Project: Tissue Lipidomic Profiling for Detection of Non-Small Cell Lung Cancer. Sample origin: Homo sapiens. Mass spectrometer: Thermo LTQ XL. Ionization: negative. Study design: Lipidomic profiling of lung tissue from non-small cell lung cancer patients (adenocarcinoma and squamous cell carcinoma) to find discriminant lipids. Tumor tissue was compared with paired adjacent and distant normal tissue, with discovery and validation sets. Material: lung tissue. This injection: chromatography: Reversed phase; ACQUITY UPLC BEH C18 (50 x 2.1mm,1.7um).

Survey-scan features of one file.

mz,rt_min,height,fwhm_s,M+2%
117.0185,6.06,8.7e4,34,-
107.8437,6.06,7.5e4,10,-
175.0608,6.06,6.8e4,13,-
269.2121,6.06,6.0e4,47,-
165.0294,6.06,5.5e4,13,-
118.0285,6.06,5.2e4,34,-
799.5494,6.09,7.2e5,31,-
674.5138,6.09,2.3e5,17,-
235.0625,6.09,2.3e5,36,-
729.5086,6.09,2.0e5,13,-
166.0400,6.09,1.2e5,25,-
199.0616,6.09,1.0e5,32,-
186.1126,6.09,8.5e4,53,-
142.0497,6.09,7.7e4,63,-
189.0408,6.09,5.4e4,11,-
760.5584,6.13,7.5e5,15,-
894.5482,6.13,3.3e5,17,-
1051.6514,6.13,1.5e5,19,-
206.6417,6.13,9.7e4,16,-
236.0573,6.13,8.6e4,67,-
967.5987,6.13,8.3e4,43,-
532.9254,6.13,8.1e4,48,-
1133.6904,6.13,8.1e4,10,-
773.5803,6.15,6.0e5,16,12
1008.6073,6.15,4.2e5,14,-
928.5854,6.15,2.4e5,19,-
999.6210,6.15,2.3e5,26,-
534.4891,6.15,1.3e5,13,-
714.5532,6.15,1.1e5,19,-
132.0289,6.15,9.5e4,42,-
205.0514,6.15,8.1e4,27,-
187.9410,6.15,6.4e4,18,-
162.0662,6.15,6.2e4,27,-
755.5246,6.15,6.0e4,8,-
847.5344,6.16,7.6e5,16,14
787.5404,6.16,5.3e5,14,-
791.5383,6.16,9.2e4,29,-
280.0924,6.16,6.8e4,18,-
1003.6049,6.18,3.3e5,10,-
723.5057,6.18,2.3e5,28,-
766.5420,6.18,2.3e5,23,-
816.5305,6.18,1.8e5,16,-
193.0510,6.18,8.9e4,71,-
685.4824,6.18,8.8e4,14,-
174.0663,6.18,8.5e4,36,-
210.8833,6.18,7.4e4,15,-
108.7332,6.18,5.5e4,16,-
902.5759,6.20,2.6e5,16,-
887.5572,6.20,2.1e5,15,-
929.5910,6.20,1.2e5,40,-
177.0296,6.20,1.1e5,62,-
992.6153,6.20,9.4e4,17,-
1025.6329,6.20,9.3e4,52,-
165.0193,6.20,9.3e4,118,-
185.0347,6.20,8.5e4,32,-
191.0353,6.20,7.9e4,19,-
234.0664,6.20,7.5e4,19,-
108.8464,6.20,5.3e4,5,-
108.8450,6.20,5.3e4,6,-
131.0352,6.22,2.3e5,37,-
155.0352,6.22,2.0e5,90,-
1014.6208,6.22,1.2e5,18,-
820.5727,6.22,1.0e5,21,-
152.0342,6.22,9.4e4,85,-
225.0412,6.22,8.4e4,44,-
900.5598,6.22,8.2e4,12,-
870.5902,6.22,7.3e4,15,-
194.1377,6.22,6.2e4,15,-
135.0551,6.22,6.2e4,20,-
716.5236,6.24,3.8e5,19,-
273.0605,6.24,8.2e4,27,-
187.0410,6.24,7.4e4,14,-
110.0233,6.24,7.2e4,63,-
108.7348,6.24,6.3e4,20,-
976.6039,6.26,3.6e5,21,-
834.5660,6.26,3.1e5,12,-
659.5144,6.26,2.7e5,17,-
239.0281,6.26,2.4e5,32,-
145.0508,6.26,1.6e5,29,-
845.5391,6.26,1.4e5,26,-
448.3800,6.26,1.0e5,10,-
168.0656,6.26,9.1e4,23,-
188.0456,6.26,8.5e4,63,-
220.0622,6.26,7.9e4,25,-
275.0399,6.26,7.7e4,20,-
201.0409,6.26,7.4e4,19,-
248.9602,6.26,7.2e4,16,-
198.0664,6.26,6.9e4,29,-
218.0465,6.26,6.2e4,18,-
180.0557,6.26,6.1e4,30,-
1029.6217,6.26,5.7e4,10,-
225.0123,6.30,2.3e5,26,-
160.0505,6.30,2.2e5,28,-
767.5444,6.30,1.2e5,20,-
186.0663,6.30,1.1e5,29,-
211.0618,6.30,9.9e4,44,-
170.0461,6.30,9.7e4,16,-
159.0189,6.30,9.4e4,107,-
232.9879,6.30,9.2e4,22,-
266.0879,6.30,8.6e4,22,-
184.0618,6.30,7.7e4,39,-
213.0410,6.30,7.5e4,49,-
621.4829,6.30,6.5e4,9,-
237.0413,6.30,6.5e4,18,-
168.0557,6.30,6.2e4,39,-
1004.6133,6.33,4.2e5,22,-
726.5085,6.33,2.4e5,19,-
176.0456,6.33,1.1e5,25,-
1083.6788,6.33,1.1e5,16,-
289.0554,6.33,1.1e5,33,-
200.0458,6.33,8.4e4,63,-
1013.6264,6.33,8.2e4,16,-
164.0455,6.33,8.0e4,32,-
105.1787,6.33,5.6e4,12,-
239.0572,6.33,5.2e4,16,-
899.5937,6.35,3.2e5,11,-
159.0552,6.35,8.7e4,51,-
123.0187,6.35,7.4e4,13,-
196.9096,6.35,7.4e4,15,-
221.0241,6.35,7.4e4,28,-
163.0026,6.35,6.9e4,116,-
282.1345,6.35,6.2e4,21,-
301.0845,6.35,5.9e4,21,-
219.0414,6.37,1.3e5,42,-
783.5026,6.37,8.4e4,23,-
227.0570,6.37,7.1e4,32,-
217.0155,6.37,6.7e4,18,-
212.0570,6.37,5.4e4,22,-
742.5392,6.39,6.5e5,17,-
878.5928,6.39,4.2e5,23,-
1027.6351,6.39,9.1e4,15,-
175.0608,6.39,7.2e4,13,-
210.0414,6.39,7.1e4,20,-
126.0183,6.39,6.1e4,6,-
186.1126,6.39,6.1e4,20,-
737.5244,6.41,8.3e5,12,-
870.5478,6.41,6.4e5,16,20
133.0129,6.41,6.2e5,8,-
1002.6197,6.41,2.8e5,18,-
846.5874,6.41,1.9e5,14,-
735.5178,6.41,1.1e5,19,-
372.1399,6.41,8.1e4,15,-
205.0347,6.41,7.9e4,19,-
130.0497,6.41,7.0e4,61,-
1144.6788,6.41,5.5e4,10,-
792.5318,6.43,3.3e5,20,44
200.6418,6.43,1.7e5,20,-
117.0193,6.43,1.2e5,29,-
115.0023,6.43,9.1e4,53,-
200.8925,6.43,9.1e4,15,-
163.0503,6.43,8.6e4,31,-
208.0620,6.43,6.4e4,38,-
990.6209,6.43,5.4e4,15,-
110.4010,6.43,5.4e4,8,-
105.1769,6.43,5.3e4,12,-
854.5450,6.45,4.3e5,12,19
174.0115,6.45,1.6e5,19,-
802.4616,6.45,1.2e5,8,-
1045.6393,6.45,9.2e4,25,-
755.5248,6.45,8.7e4,16,-
880.5616,6.45,7.9e4,25,-
803.4992,6.45,7.7e4,8,-
144.0443,6.45,7.0e4,102,-
104.0240,6.45,6.4e4,28,-
744.5640,6.47,8.9e5,16,14
1019.6251,6.47,6.3e5,16,19
699.4975,6.47,3.6e5,10,-
821.5335,6.47,3.4e5,13,-
822.5353,6.47,2.9e5,9,-
743.5419,6.47,2.8e5,21,-
819.5515,6.47,2.1e5,15,-
143.0351,6.47,1.9e5,44,-
759.5206,6.47,1.8e5,11,-
763.5411,6.47,1.6e5,10,-
1022.6260,6.47,1.4e5,22,-
662.4772,6.47,1.3e5,11,-
881.5700,6.47,1.0e5,8,-
943.5962,6.47,9.7e4,29,-
671.4658,6.47,6.7e4,18,-
131.0700,6.47,5.8e4,11,-
255.2326,6.47,5.5e4,26,-
1033.6409,6.50,3.2e5,15,-
812.5528,6.50,2.8e5,8,-
708.4979,6.50,2.5e5,13,-
898.5724,6.50,1.5e5,10,-
148.0141,6.50,9.2e4,43,-
212.0459,6.50,8.6e4,77,-
1037.6345,6.50,7.5e4,13,-
339.1998,6.50,6.4e4,12,-
762.5847,6.50,6.3e4,10,-
873.5502,6.54,3.9e5,18,16
937.5832,6.54,1.5e5,11,-
788.5515,6.54,1.2e5,12,-
825.5656,6.54,1.1e5,17,-
194.0351,6.54,8.0e4,40,-
211.0253,6.54,6.8e4,33,-
247.0624,6.54,5.8e4,16,-
109.4028,6.54,5.7e4,10,-
1011.6234,6.56,3.2e5,48,-
150.0184,6.56,7.1e4,11,-
156.0304,6.56,6.4e4,28,-
205.0975,6.56,5.5e4,12,-
1029.6307,6.57,1.2e5,27,-
725.5129,6.57,1.0e5,27,-
896.5620,6.57,1.0e5,12,-
233.1542,6.57,8.2e4,32,-
411.3842,6.57,7.2e4,8,-
938.5877,6.59,1.0e5,9,-
173.0347,6.59,8.0e4,31,-
297.2435,6.59,7.5e4,16,-
1123.6730,6.61,3.3e5,14,-
734.4994,6.61,2.4e5,15,-
106.0684,6.61,2.1e5,24,-
106.0662,6.61,1.8e5,22,-
1035.6565,6.61,1.6e5,30,-
106.1798,6.61,1.2e5,24,-
142.0497,6.61,8.6e4,20,-
205.0514,6.61,7.5e4,18,-
158.0712,6.61,5.2e4,22,-
911.5656,6.63,7.1e5,22,-
217.0479,6.63,7.0e5,69,-
1010.6245,6.63,4.4e5,28,-
1136.6785,6.63,1.8e5,15,-
175.0251,6.63,6.5e4,26,-
244.0671,6.65,2.2e5,7,-
1149.6886,6.65,1.7e5,28,-
862.5965,6.65,1.4e5,12,-
1030.6318,6.65,8.9e4,16,-
189.0297,6.65,6.0e4,37,-
734.5350,6.67,4.2e5,16,-
885.4349,6.67,1.3e5,16,-
1079.6455,6.67,1.2e5,24,-
221.3893,6.67,1.1e5,20,-
106.1778,6.67,9.4e4,32,-
136.9980,6.67,5.4e4,14,-
969.6127,6.71,3.8e5,26,-
889.5629,6.71,3.7e5,20,-
904.5810,6.71,2.5e5,29,-
1132.6832,6.71,2.0e5,15,-
790.5375,6.71,1.6e5,10,-
885.4764,6.71,1.5e5,22,-
198.0301,6.71,9.1e4,30,-
117.0181,6.71,8.2e4,57,-
221.6402,6.71,8.1e4,16,-
191.0352,6.71,7.2e4,26,-
953.5378,6.71,7.2e4,22,-
126.0184,6.71,5.9e4,11,-
983.6244,6.74,3.4e5,21,-
934.5932,6.74,9.9e4,19,-
650.4029,6.74,6.9e4,14,-
671.4665,6.74,6.4e4,8,-
162.9814,6.74,6.0e4,22,-
585.4852,6.76,6.1e5,17,-
636.4826,6.76,4.9e5,15,-
558.4658,6.76,3.6e5,17,30
903.5814,6.76,8.7e4,25,-
265.1479,6.76,8.0e4,40,-
522.4890,6.76,6.5e4,10,-
218.0465,6.76,6.1e4,10,-
149.9934,6.76,5.6e4,7,-
207.0304,6.78,1.1e5,62,-
160.0142,6.78,9.8e4,130,-
806.4953,6.78,7.1e4,12,-
185.0348,6.78,5.6e4,15,-
101.0229,6.78,5.4e4,17,-
761.5821,6.80,8.6e5,19,15
696.4976,6.80,4.3e5,17,12
1131.6790,6.80,2.7e5,28,-
928.5907,6.80,1.5e5,17,-
1133.6847,6.80,1.1e5,11,-
172.0143,6.80,6.6e4,11,-
1108.6808,6.80,5.7e4,11,-
108.9571,6.80,5.3e4,12,-
875.5926,6.82,6.3e5,16,22
193.0230,6.82,1.5e5,46,-
144.0654,6.82,8.4e4,16,-
896.5610,6.82,7.5e4,10,-
938.5880,6.82,7.2e4,10,-
159.0658,6.82,6.3e4,24,-
139.0136,6.82,5.6e4,12,-
901.6092,6.84,2.1e5,10,-
769.5598,6.84,1.1e5,12,-
123.0187,6.84,8.4e4,16,-
754.5151,6.84,5.6e4,7,-
1137.6847,6.86,1.4e5,27,-
169.0146,6.86,1.1e5,44,-
147.0292,6.86,1.0e5,35,-
818.5485,6.86,7.6e4,7,-
929.5981,6.88,3.8e5,18,-
794.5352,6.88,1.5e5,20,-
768.5560,6.88,1.3e5,38,-
684.4977,6.88,1.2e5,8,-
205.0346,6.88,8.7e4,12,-
125.0231,6.88,7.2e4,45,-
792.5336,6.88,7.2e4,15,-
233.0462,6.88,6.4e4,8,-
1161.6977,6.88,6.3e4,8,-
759.5016,6.88,6.3e4,30,-
115.0387,6.88,6.3e4,39,-
218.0512,6.88,6.2e4,19,-
1157.6932,6.88,5.8e4,14,-
836.5826,6.90,5.0e5,21,-
960.6089,6.90,4.2e5,26,25
704.5247,6.90,1.2e5,22,-
117.0194,6.90,1.1e5,15,-
192.0306,6.90,6.9e4,25,-
236.0573,6.90,6.6e4,15,-
326.0810,6.90,6.3e4,5,-
797.5343,6.93,8.0e5,15,-
1006.6292,6.93,1.3e5,23,-
594.5106,6.93,1.1e5,20,-
346.1773,6.93,1.0e5,62,-
168.0656,6.93,8.3e4,35,-
173.0347,6.93,6.6e4,22,-
297.2433,6.93,5.7e4,9,-
164.0342,6.93,5.4e4,19,-
717.5176,6.95,3.0e5,18,-
736.5504,6.95,2.2e5,15,-
1099.6731,6.95,2.2e5,16,31
208.0257,6.95,7.1e4,66,-
1068.6671,6.95,6.5e4,14,-
189.0408,6.95,5.2e4,12,-
231.9312,6.97,5.4e5,44,-
187.9411,6.97,2.7e5,64,-
318.7374,6.97,1.1e5,46,-
189.0073,6.97,8.3e4,73,-
944.6135,6.97,8.0e4,9,-
1089.6341,6.97,8.0e4,26,-
265.0734,6.97,7.3e4,86,-
170.0713,6.97,6.1e4,8,-
103.4015,6.97,5.2e4,25,-
897.5915,6.99,1.0e5,22,-
615.4957,6.99,1.0e5,10,-
149.9934,6.99,6.5e4,29,-
760.5504,7.01,3.6e5,30,-
825.5466,7.01,1.2e5,25,-
755.5350,7.01,1.2e5,20,-
737.5536,7.01,9.7e4,15,-
896.5892,7.01,9.5e4,25,-
1112.6797,7.01,7.3e4,27,-
857.6030,7.01,6.9e4,12,-
871.5379,7.01,6.4e4,24,-
783.5013,7.01,5.9e4,9,-
205.0975,7.01,5.5e4,10,-
170.0813,7.01,5.4e4,22,-
840.5754,7.03,7.7e5,14,-
192.0223,7.03,6.6e5,66,-
806.5520,7.03,2.1e5,13,-
884.5696,7.03,1.9e5,15,-
598.5066,7.03,1.8e5,13,-
666.4935,7.03,9.8e4,9,-
225.0412,7.03,8.0e4,63,-
532.9255,7.03,7.8e4,50,-
861.4652,7.03,7.2e4,9,-
163.0502,7.03,6.8e4,40,-
1126.6914,7.04,1.4e5,35,-
185.0812,7.04,6.1e4,17,-
820.5511,7.04,5.6e4,18,-
351.0742,7.06,1.1e5,35,-
179.0351,7.06,8.7e4,23,-
191.0454,7.06,7.9e4,30,-
866.5926,7.06,6.4e4,10,-
255.2327,7.06,6.2e4,16,-
805.5506,7.08,3.0e5,13,-
854.5507,7.08,7.4e4,17,-
233.1543,7.08,6.9e4,19,-
871.5724,7.10,7.9e4,34,-
269.2122,7.10,6.8e4,17,-
204.9564,7.10,5.5e4,12,-
883.5790,7.10,5.4e4,13,-
118.0285,7.10,5.2e4,8,-
381.0845,7.12,4.7e5,47,-
1125.6884,7.12,2.5e5,37,-
186.1127,7.12,9.4e4,32,-
229.0250,7.12,9.1e4,51,-
1127.6931,7.12,8.0e4,24,-
237.0413,7.12,6.7e4,31,-
1082.6406,7.12,6.6e4,10,-
156.0303,7.12,6.0e4,12,-
124.0027,7.12,5.9e4,26,-
326.0808,7.12,5.6e4,8,-
922.6018,7.14,1.3e5,24,-
215.8371,7.14,7.7e4,27,-
228.7982,7.14,5.5e4,27,-
851.5958,7.16,2.0e5,15,-
125.8989,7.16,6.3e4,8,-
191.0097,7.16,6.1e4,19,-
149.0233,7.16,5.6e4,23,-
205.0348,7.18,8.6e4,17,-
142.0497,7.18,7.8e4,47,-
249.0418,7.18,6.1e4,36,-
159.0554,7.18,5.8e4,15,-
815.5928,7.20,1.1e5,13,-
147.0552,7.20,7.4e4,73,-
213.0412,7.20,5.7e4,9,-
191.0355,7.20,5.5e4,21,-
1022.6248,7.22,2.1e5,29,-
323.0791,7.22,1.8e5,38,-
209.0660,7.22,1.0e5,88,-
232.9879,7.22,8.7e4,65,-
